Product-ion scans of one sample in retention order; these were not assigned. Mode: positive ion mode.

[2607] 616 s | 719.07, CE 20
177.05(14)
179.05(23)
181.04(19)
287.05(18)
338.06(38)
340.05(100)
342.05(99)
344.05(36)
393.06(25)
395.06(38)
397.05(24)
446.06(20)
448.06(42)
450.06(34)
452.05(11)
501.06(32)
503.06(48)
505.06(19)

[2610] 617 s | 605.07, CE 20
338.06(100)

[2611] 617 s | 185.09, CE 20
93.07(100)
107.05(98)
121.07(79)

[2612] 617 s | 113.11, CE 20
70.07(31)
113.11(100)

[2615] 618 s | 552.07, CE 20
71.04(51)
177.05(39)
179.05(38)
181.04(21)
285.05(21)
287.05(20)
311.56(35)
312.55(26)
336.06(24)
337.06(23)
338.06(100)
339.06(51)
340.05(60)
341.06(21)
364.56(25)
365.56(26)
391.06(19)
393.06(22)

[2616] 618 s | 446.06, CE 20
177.05(84)
179.05(100)

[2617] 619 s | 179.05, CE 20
71.05(100)
113.06(94)

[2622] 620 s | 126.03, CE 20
84.05(100)
108.02(55)
126.03(64)

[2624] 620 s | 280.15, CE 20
72.08(31)
73.03(9)
84.08(22)
112.04(7)
118.09(17)
126.10(7)
127.04(10)
130.09(18)
150.08(12)
161.07(7)
198.12(14)
203.06(9)
216.13(48)
244.12(29)
262.13(100)
263.14(15)
280.14(9)

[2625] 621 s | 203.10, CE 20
76.04(73)
79.06(46)
85.03(72)
93.07(42)
121.07(67)
126.03(100)
139.08(55)

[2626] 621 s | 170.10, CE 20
81.05(9)
83.06(19)
95.06(76)
96.07(23)
109.08(19)
124.09(100)
168.08(15)
170.10(13)

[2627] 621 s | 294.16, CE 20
76.04(16)
85.03(7)
86.10(29)
87.04(9)
88.04(20)
121.07(9)
132.11(14)
139.08(23)
144.11(8)
161.07(14)
167.08(24)
185.09(26)
212.13(12)
230.14(39)
258.14(34)
276.15(100)
277.16(14)
294.16(8)

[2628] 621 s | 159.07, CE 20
70.07(90)
71.05(100)
113.06(62)

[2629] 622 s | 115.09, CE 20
70.07(100)
72.06(19)
72.08(10)
76.04(9)
113.11(13)

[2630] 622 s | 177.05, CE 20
67.06(15)
70.07(100)
71.05(43)
71.07(6)
85.03(8)
95.05(12)
113.06(48)
113.08(45)
114.06(8)
115.09(5)
116.08(9)
123.05(15)
141.06(19)
159.08(38)
160.08(5)

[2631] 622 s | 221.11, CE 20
79.06(22)
84.05(79)
85.03(61)
90.06(33)
93.07(52)
97.07(20)
107.05(29)
111.09(36)
121.07(55)
125.07(19)
130.06(36)
139.08(100)
145.06(32)
149.07(39)
167.08(40)
185.09(25)

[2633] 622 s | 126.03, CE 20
71.06(13)
84.05(13)
108.02(58)
126.03(100)

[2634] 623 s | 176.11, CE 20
67.06(12)
70.07(100)
71.05(31)
71.07(4)
79.06(3)
95.05(11)
113.06(31)
113.08(45)
114.06(4)
115.09(7)
116.08(6)
123.05(10)
141.06(13)
159.08(36)
160.09(3)

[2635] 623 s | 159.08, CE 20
67.06(18)
70.07(100)
71.05(37)
95.05(20)
113.06(47)
113.07(31)

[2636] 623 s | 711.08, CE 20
71.04(21)
177.05(54)
179.05(42)
336.06(48)
338.06(100)
340.05(63)
389.06(17)
391.06(41)
393.06(32)
418.56(19)
444.06(52)
446.06(52)
448.06(19)
497.07(39)
499.06(50)
501.06(24)
552.07(19)
553.07(17)

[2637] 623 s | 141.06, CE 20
67.06(10)
71.05(17)
95.05(15)
108.02(19)
113.06(7)
126.03(100)

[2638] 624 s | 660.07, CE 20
338.06(100)

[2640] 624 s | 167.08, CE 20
95.06(100)
120.09(29)
124.09(35)

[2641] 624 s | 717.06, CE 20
177.05(16)
179.05(27)
181.04(16)
287.05(12)
338.06(46)
340.05(100)
342.05(68)
344.05(12)
393.06(33)
395.06(33)
397.05(13)
446.06(31)
448.06(49)
450.06(24)
499.06(21)
501.06(43)
503.06(26)
555.06(13)

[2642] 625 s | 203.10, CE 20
76.04(88)
85.03(64)
126.03(100)

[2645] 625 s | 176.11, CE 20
70.07(100)
71.05(10)
71.07(4)
95.05(4)
113.06(9)
113.08(48)
114.06(8)
115.09(7)
116.07(8)
123.05(4)
141.06(5)
159.08(39)
160.09(4)

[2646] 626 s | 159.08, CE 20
70.07(100)
71.05(14)
113.08(39)

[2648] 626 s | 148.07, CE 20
84.05(100)
85.05(5)
87.05(4)
102.06(13)
130.05(22)

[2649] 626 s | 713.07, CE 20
177.05(36)
179.05(38)
285.05(16)
336.06(28)
338.06(100)
340.05(73)
342.05(24)
391.06(32)
393.06(41)
395.06(16)
418.56(17)
419.56(16)
444.07(35)
446.06(51)
448.06(27)
497.07(27)
499.07(49)
501.06(33)

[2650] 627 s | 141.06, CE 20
71.05(10)
108.02(18)
126.03(100)

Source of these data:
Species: Homo sapiens
Mass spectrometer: Bruker Impact II QqTOF
Study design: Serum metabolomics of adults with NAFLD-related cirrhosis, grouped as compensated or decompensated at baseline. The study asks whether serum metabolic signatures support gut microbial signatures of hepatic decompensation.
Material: serum
Method: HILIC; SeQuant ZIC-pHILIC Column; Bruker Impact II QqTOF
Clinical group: compensated NAFLD-related cirrhosis
Sample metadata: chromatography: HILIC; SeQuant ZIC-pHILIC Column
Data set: Cirrhosis-related metabolomics study
